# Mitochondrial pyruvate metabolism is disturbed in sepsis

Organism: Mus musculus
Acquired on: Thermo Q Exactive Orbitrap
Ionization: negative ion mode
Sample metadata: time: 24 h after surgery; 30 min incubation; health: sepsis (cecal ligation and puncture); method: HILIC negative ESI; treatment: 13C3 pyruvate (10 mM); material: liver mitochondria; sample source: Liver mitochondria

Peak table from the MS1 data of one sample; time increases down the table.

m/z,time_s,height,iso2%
808.115,1356,1.3e6,-
811.125,1356,1.3e6,-
403.554,1356,5.6e5,-
209.165,1357,7.7e6,-
201.076,1357,2.0e6,-
191.019,1357,1.4e6,-
404.557,1357,2.5e6,-
832.103,1357,5.5e5,-
810.122,1358,5.3e6,-
270.242,1360,5.9e6,-
99.009,1360,1.1e6,-
809.118,1361,5.0e5,-
185.129,1363,1.4e6,-
212.136,1363,8.4e5,-
228.159,1364,1.5e7,-
116.928,1364,1.1e7,-
260.149,1364,8.2e6,-
90.019,1364,6.1e6,-
209.129,1364,6.4e5,-
271.056,1365,6.1e5,-
264.123,1366,1.2e6,-
99.009,1367,1.0e6,-
115.076,1368,1.9e6,-
178.087,1368,1.0e6,-
230.175,1368,1.4e6,-
278.115,1369,1.4e6,30
139.113,1369,6.3e5,-
86.061,1369,5.0e5,-
183.102,1369,2.8e6,-
302.159,1369,1.2e6,-
99.009,1371,8.6e5,-
254.102,1372,1.1e6,-
113.061,1372,2.5e6,-
358.057,1372,5.8e5,-
284.185,1374,2.8e6,-
258.133,1374,1.2e7,-
210.076,1374,1.2e7,2
127.076,1374,4.9e6,-
327.263,1374,2.0e6,-
330.154,1374,6.4e5,-
